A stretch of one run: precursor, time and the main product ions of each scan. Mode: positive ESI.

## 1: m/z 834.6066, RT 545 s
intense (above 50% of base peak): 184.0738 | moderate (15-50%): 185.0787; 651.5313; 834.5972 | faint (below 15%): 146.9828; 186.0777; 361.2741; 463.2257; 652.6009; 653.5461; 695.6395; 774.5867; 775.5185; 776.5859; 777.5529; 777.6047; 830.6823; 832.5762

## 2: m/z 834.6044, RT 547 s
intense (above 50% of base peak): 184.0750 | faint (below 15%): 119.0912; 185.0758; 361.2736; 362.2799; 474.3668; 577.5245; 649.5072; 650.5897; 651.5314; 653.5590; 695.6407; 747.4857; 774.5369; 776.5901; 777.5808; 831.6988; 832.6153

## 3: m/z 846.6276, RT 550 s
intense (above 50% of base peak): 184.0743 | faint (below 15%): 146.9839; 185.0783; 785.5472; 787.5670; 788.5701; 789.5657; 844.6127; 846.6191

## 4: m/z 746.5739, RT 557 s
intense (above 50% of base peak): 184.0737 | moderate (15-50%): 605.5483 | faint (below 15%): 185.0781; 606.5519

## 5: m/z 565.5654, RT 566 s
intense (above 50% of base peak): 282.2801; 310.3100 | moderate (15-50%): 104.1091; 184.0719; 299.3042; 309.3263; 311.3121; 327.3353 | faint (below 15%): 125.0072; 177.1572; 192.1846; 281.2936; 283.2754; 300.2973; 311.3453; 395.2393; 407.1880; 565.5692

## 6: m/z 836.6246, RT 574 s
intense (above 50% of base peak): 184.0741 | moderate (15-50%): 146.9840; 651.5278; 653.5327; 834.5980; 836.6170 | faint (below 15%): 184.1040; 207.9979; 361.2679; 362.2771; 576.5094; 577.5133; 649.5134; 655.5627; 694.6043; 747.4808; 775.5269; 834.5052

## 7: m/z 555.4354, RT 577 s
intense (above 50% of base peak): 236.1307 | moderate (15-50%): 181.1220; 237.1301 | faint (below 15%): 138.1013; 145.1000; 158.1175; 174.1683; 177.1427; 179.1070; 195.1086; 205.0937; 206.1203; 208.1365; 226.1440; 252.0932; 254.1411; 446.2560; 449.3487

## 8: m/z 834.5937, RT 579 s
intense (above 50% of base peak): 236.2373; 492.4765 | moderate (15-50%): 184.0737; 264.2664; 282.2790; 474.4665; 493.4811; 816.5862 | faint (below 15%): 237.2405; 254.2498; 265.2711; 361.2733; 462.4633; 475.4662; 476.4753; 494.4831; 651.5356; 817.5869

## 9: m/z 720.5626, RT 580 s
intense (above 50% of base peak): 184.0738 | faint (below 15%): 185.0789; 361.2754

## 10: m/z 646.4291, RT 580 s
intense (above 50% of base peak): 646.4285 | moderate (15-50%): 586.4125 | faint (below 15%): 153.1269; 184.0583; 234.1479; 236.1576; 238.1563; 251.0830; 262.1401; 264.2650; 280.1493; 285.0857; 298.1547; 474.2836; 526.3892; 534.3007; 587.4078; 588.4076

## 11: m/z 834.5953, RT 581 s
intense (above 50% of base peak): 184.0743; 236.2378; 264.2693; 492.4768 | moderate (15-50%): 474.4629; 493.4792; 816.5817 | faint (below 15%): 224.2369; 237.2395; 254.2509; 265.2736; 282.2746; 361.2787; 462.4633; 494.4854; 651.5256; 654.5397; 817.5848

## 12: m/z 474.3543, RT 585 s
intense (above 50% of base peak): 305.1298; 361.1890 | moderate (15-50%): 249.0690; 362.1950; 474.3553 | faint (below 15%): 100.1123; 123.1197; 133.1062; 135.1267; 198.1160; 202.0755; 203.1171; 249.1063; 250.0715; 291.1665; 362.2271; 397.1583; 417.2499

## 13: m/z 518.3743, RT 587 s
intense (above 50% of base peak): 361.1938 | moderate (15-50%): 305.1298; 362.1981; 417.2535; 473.3116 | faint (below 15%): 153.0556; 197.1482; 249.0655; 306.1272; 359.2558; 418.2550; 474.3252

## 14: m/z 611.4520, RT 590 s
intense (above 50% of base peak): 611.4536 | moderate (15-50%): 555.3704 | faint (below 15%): 102.0940; 146.9830; 151.0375; 174.0137; 193.0799; 277.2195; 299.3023; 310.3211; 329.1919; 367.1603; 423.1920; 430.2775; 564.4035; 593.4720; 595.4531; 609.4857

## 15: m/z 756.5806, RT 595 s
intense (above 50% of base peak): 184.0741 | faint (below 15%): 95.0877; 155.0200; 337.2722; 339.2881; 340.2952; 362.2642; 363.2852; 364.2953; 392.2847; 392.3269; 393.2932; 420.3199; 613.5497; 615.5591; 618.5700; 692.4824; 693.4981

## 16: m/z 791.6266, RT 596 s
intense (above 50% of base peak): 184.0740 | moderate (15-50%): 605.5465 | faint (below 15%): 185.0770; 603.5344; 606.5504; 607.5538; 788.6136; 789.6174

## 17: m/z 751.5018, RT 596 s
intense (above 50% of base peak): 184.0751; 361.2713; 691.4787; 751.4968 | moderate (15-50%): 363.2841; 387.2906; 455.1926; 692.4781; 733.4943 | faint (below 15%): 185.0775; 337.2639; 390.2777; 413.1818; 456.2005; 579.4245; 606.5511; 607.5483; 611.5331

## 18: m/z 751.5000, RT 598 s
intense (above 50% of base peak): 184.0741; 751.4979 | moderate (15-50%): 361.2715; 363.2857; 455.1936; 606.5464; 691.4756; 692.4810 | faint (below 15%): 164.0122; 185.0779; 362.2778; 390.2705; 397.1847; 413.1847; 456.2043; 579.4229; 707.4925; 733.4899

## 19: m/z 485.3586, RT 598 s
intense (above 50% of base peak): 485.3583 | faint (below 15%): 89.0633; 107.0929; 135.1286; 139.0834; 144.1032; 167.0676; 179.0293; 185.0832; 197.1478; 239.1225; 240.2316; 243.1227; 253.1879; 380.3340; 413.3432; 470.2076; 482.3628

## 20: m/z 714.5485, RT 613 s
intense (above 50% of base peak): 184.0741 | moderate (15-50%): 262.2527 | faint (below 15%): 169.0898; 193.1944; 233.2341; 250.2503; 263.2596; 266.2515; 280.2681; 339.2838; 506.2649; 516.4777; 517.4781; 518.4882; 534.4843; 535.4957; 559.4199; 654.4639

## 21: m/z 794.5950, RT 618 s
intense (above 50% of base peak): 184.0747 | moderate (15-50%): 605.5488; 792.5851 | faint (below 15%): 146.9837; 184.1671; 185.0753; 491.3603; 587.5341; 588.5422; 606.5513; 607.5535; 609.5219; 610.5244; 733.5130; 734.5052; 735.5109; 791.5845; 794.5902

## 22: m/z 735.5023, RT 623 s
intense (above 50% of base peak): 184.0749; 735.5047 | moderate (15-50%): 291.1476; 581.4412 | faint (below 15%): 104.1117; 125.0006; 177.1157; 185.0780; 292.1420; 413.1798; 445.3655; 572.5176; 582.4427; 583.4544; 591.5587; 717.4923; 718.5001; 732.6067

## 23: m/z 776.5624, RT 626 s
intense (above 50% of base peak): 184.0745 | moderate (15-50%): 385.2706 | faint (below 15%): 97.0673; 120.9695; 123.1233; 146.9820; 185.0752; 307.2971; 355.0621; 356.0705; 361.2729; 386.2777; 389.2972; 392.2955; 416.2864; 731.5010; 774.5963; 776.5685

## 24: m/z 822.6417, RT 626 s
intense (above 50% of base peak): 184.0746 | faint (below 15%): 104.1100; 177.1110; 185.0814; 227.2015; 284.0057; 305.9809; 501.2254; 507.2883; 526.3194; 544.1701; 589.4961; 637.5482; 761.5027; 761.5397; 764.5716; 767.5958; 822.6355

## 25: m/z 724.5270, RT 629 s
intense (above 50% of base peak): 540.4722; 664.4641; 724.5189 | moderate (15-50%): 146.9829; 164.0092; 184.0745; 337.2733; 339.2856; 362.2733; 363.2808; 561.5189; 665.4706; 666.4768; 669.4393; 681.4819 | faint (below 15%): 523.4603; 545.4538; 683.4850

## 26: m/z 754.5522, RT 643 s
intense (above 50% of base peak): 184.0740 | moderate (15-50%): 363.2929; 697.4918; 754.5597 | faint (below 15%): 95.0912; 146.9826; 361.2677; 365.3119; 392.2954; 418.3047; 549.5018; 551.5028; 571.4661; 613.5574; 614.5498; 695.4586; 696.4488; 698.4891

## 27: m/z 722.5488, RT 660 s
intense (above 50% of base peak): 722.5468 | faint (below 15%): 124.9997; 125.0192; 155.1790; 184.0734; 185.0748; 246.1480; 309.1654; 363.3027; 364.2621; 438.2766; 479.3308; 540.4648; 541.4760; 577.5466; 664.4528; 681.4886; 682.4914

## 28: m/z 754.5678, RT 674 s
intense (above 50% of base peak): 184.0742 | moderate (15-50%): 146.9833; 573.4826 | faint (below 15%): 164.0084; 308.3001; 339.2923; 361.2755; 363.2858; 364.2962; 389.3161; 551.4987; 571.4555; 611.5423; 613.5579; 695.4707; 697.4771; 698.4904; 752.5654

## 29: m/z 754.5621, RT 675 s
intense (above 50% of base peak): 184.0735 | moderate (15-50%): 146.9849; 573.4833; 697.4712 | faint (below 15%): 86.0967; 125.0001; 164.0100; 339.2819; 365.3034; 389.3073; 551.5062; 571.4808; 574.4979; 613.5523; 695.4667; 696.4760; 698.4604; 751.5353

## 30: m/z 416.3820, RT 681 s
intense (above 50% of base peak): 150.0937; 151.0807 | moderate (15-50%): 107.0527; 122.0770; 122.1053; 123.0916; 150.0682; 151.1121; 153.0601; 164.1028; 167.1049; 178.0958; 191.1076; 263.1195; 331.1974; 358.3201; 363.2108; 374.1740

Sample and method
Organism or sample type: Homo sapiens
Mass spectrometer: maXis
Run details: material: sputum; method: Bruker maXis Impact II, C18 reversed-phase LC-MS/MS; clinical group: cystic fibrosis; extract: ethyl acetate and methanol
Data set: Longitudinal CF Sputum Samples
Tags: Cystic Fibrosis
